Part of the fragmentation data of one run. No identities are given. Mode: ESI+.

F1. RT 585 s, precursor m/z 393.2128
| 90.9791 | 7 |,
| 158.9609 | 25 |,
| 192.1353 | 8 |,
| 197.9721 | 12 |,
| 213.1641 | 11 |,
| 226.9539 | 21 |,
| 227.2076 | 5 |,
| 241.1949 | 7 |,
| 265.9615 | 10 |,
| 305.2766 | 8 |,
| 376.3234 | 9 |,
| 393.2092 | 100 |

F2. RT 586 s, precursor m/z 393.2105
| 118.9010 | 1 |,
| 129.9902 | 6 |,
| 139.9916 | 7 |,
| 226.9529 | 6 |,
| 265.9614 | 6 |,
| 340.4044 | 8 |,
| 358.3104 | 5 |,
| 393.2097 | 100 |

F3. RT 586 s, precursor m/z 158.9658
| 90.9780 | 100 |,
| 91.9843 | 3 |,
| 135.9846 | 4 |,
| 158.9622 | 8 |

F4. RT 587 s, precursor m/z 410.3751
| 98.1050 | 19 |,
| 107.0878 | 24 |,
| 111.0784 | 14 |,
| 137.0962 | 20 |,
| 147.1208 | 23 |,
| 189.1595 | 16 |,
| 191.1822 | 15 |,
| 216.9267 | 15 |,
| 226.2160 | 14 |,
| 252.2388 | 16 |,
| 321.3073 | 15 |,
| 334.3037 | 17 |,
| 348.3215 | 29 |,
| 350.2604 | 17 |,
| 357.1511 | 15 |,
| 358.3180 | 16 |,
| 362.3186 | 15 |,
| 367.3634 | 18 |,
| 376.3221 | 64 |,
| 377.3261 | 16 |,
| 393.3512 | 16 |,
| 410.3771 | 100 |

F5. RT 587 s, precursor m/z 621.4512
| 90.9792 | 9 |,
| 211.0977 | 21 |,
| 230.9429 | 9 |,
| 265.9614 | 9 |,
| 309.2855 | 10 |,
| 337.1042 | 11 |,
| 340.3531 | 11 |,
| 362.9743 | 8 |,
| 420.9025 | 13 |,
| 433.3298 | 9 |,
| 458.3474 | 9 |,
| 483.3360 | 9 |,
| 515.8585 | 8 |,
| 579.3322 | 8 |,
| 598.7100 | 9 |,
| 618.3966 | 9 |,
| 618.4733 | 11 |,
| 618.5961 | 11 |,
| 618.8916 | 10 |,
| 619.4503 | 22 |,
| 619.5035 | 14 |,
| 621.4489 | 100 |

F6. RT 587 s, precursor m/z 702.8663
| 90.9736 | 14 |,
| 226.9513 | 100 |,
| 361.2398 | 15 |,
| 362.9266 | 34 |,
| 430.9165 | 30 |,
| 431.3104 | 12 |,
| 488.8781 | 12 |,
| 498.9104 | 17 |,
| 566.8966 | 21 |,
| 580.6119 | 17 |,
| 649.1877 | 12 |,
| 668.4094 | 16 |,
| 669.4637 | 53 |,
| 669.9629 | 32 |,
| 670.4637 | 19 |,
| 670.9639 | 28 |,
| 671.4744 | 12 |,
| 692.0623 | 19 |,
| 698.9772 | 44 |,
| 699.5001 | 60 |,
| 699.9902 | 24 |,
| 700.4920 | 27 |

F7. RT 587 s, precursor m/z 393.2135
| 149.0267 | 18 |,
| 158.9667 | 15 |,
| 218.1121 | 18 |,
| 226.9558 | 16 |,
| 236.1926 | 23 |,
| 265.9582 | 16 |,
| 348.2928 | 14 |,
| 354.1448 | 15 |,
| 391.2638 | 8 |,
| 393.2097 | 100 |

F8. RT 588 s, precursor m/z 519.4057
| 157.0846 | 27 |,
| 158.9685 | 24 |,
| 184.8891 | 26 |,
| 226.9581 | 47 |,
| 259.2563 | 19 |,
| 262.2547 | 16 |,
| 263.1578 | 100 |,
| 265.1731 | 17 |,
| 270.3143 | 32 |,
| 296.3261 | 24 |,
| 298.3516 | 38 |,
| 298.9260 | 16 |,
| 299.0808 | 20 |,
| 362.9286 | 18 |,
| 381.3011 | 21 |,
| 399.2639 | 19 |,
| 461.4030 | 18 |,
| 516.3645 | 16 |,
| 516.4290 | 35 |,
| 517.3644 | 28 |,
| 517.4867 | 19 |,
| 519.3997 | 71 |

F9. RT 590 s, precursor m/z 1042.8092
| 158.9685 | 30 |,
| 216.9129 | 34 |,
| 226.9516 | 100 |,
| 327.2346 | 29 |,
| 362.9205 | 45 |,
| 364.9332 | 29 |,
| 366.9090 | 29 |,
| 430.9357 | 36 |,
| 434.2787 | 31 |,
| 498.8908 | 40 |,
| 503.8732 | 29 |,
| 524.8560 | 33 |,
| 643.4322 | 47 |,
| 665.8285 | 28 |,
| 702.8721 | 38 |,
| 754.4767 | 31 |,
| 770.8574 | 54 |,
| 856.3336 | 28 |,
| 906.8317 | 54 |,
| 1008.8403 | 39 |,
| 1039.6927 | 48 |,
| 1041.0570 | 28 |

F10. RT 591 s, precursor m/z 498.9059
| 90.9754 | 8 |,
| 133.1013 | 6 |,
| 158.9652 | 33 |,
| 226.9534 | 100 |,
| 226.9949 | 7 |,
| 227.9517 | 24 |,
| 252.8839 | 9 |,
| 270.3152 | 11 |,
| 294.9398 | 21 |,
| 295.9400 | 7 |,
| 360.9182 | 12 |,
| 362.9288 | 23 |,
| 366.9016 | 7 |,
| 388.3599 | 7 |,
| 431.0788 | 7 |,
| 432.9320 | 7 |,
| 435.8771 | 7 |,
| 473.9877 | 11 |,
| 495.5732 | 13 |,
| 496.5709 | 44 |,
| 497.2522 | 8 |,
| 497.3099 | 9 |

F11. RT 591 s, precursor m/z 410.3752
| 110.1031 | 16 |,
| 125.1285 | 10 |,
| 150.1293 | 23 |,
| 181.1976 | 13 |,
| 182.1580 | 19 |,
| 227.9614 | 10 |,
| 235.1965 | 10 |,
| 237.2336 | 10 |,
| 246.1846 | 10 |,
| 252.9630 | 11 |,
| 267.2416 | 11 |,
| 270.1320 | 10 |,
| 320.2948 | 11 |,
| 330.3128 | 14 |,
| 333.3159 | 21 |,
| 338.3438 | 10 |,
| 349.3260 | 23 |,
| 367.3700 | 11 |,
| 376.3187 | 29 |,
| 393.3436 | 10 |,
| 394.3544 | 16 |,
| 410.3771 | 100 |

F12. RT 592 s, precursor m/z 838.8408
| 158.9632 | 19 |,
| 216.9347 | 12 |,
| 226.9496 | 100 |,
| 227.9632 | 22 |,
| 294.9339 | 16 |,
| 362.9247 | 36 |,
| 372.1691 | 13 |,
| 429.2291 | 14 |,
| 430.9159 | 36 |,
| 498.9045 | 20 |,
| 501.4364 | 14 |,
| 566.8948 | 39 |,
| 634.8810 | 24 |,
| 702.8571 | 16 |,
| 703.8438 | 13 |,
| 706.7719 | 13 |,
| 770.8687 | 25 |,
| 801.0262 | 15 |,
| 818.5883 | 14 |,
| 831.6683 | 12 |,
| 836.5497 | 13 |,
| 836.8936 | 20 |

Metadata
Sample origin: Homo sapiens
MS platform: maXis
Sample: method: maXis Impact, ESI positive; time: 4 months after first collection (Time2); material: phone surface swab; extract: ethanol-water (1:1)
Data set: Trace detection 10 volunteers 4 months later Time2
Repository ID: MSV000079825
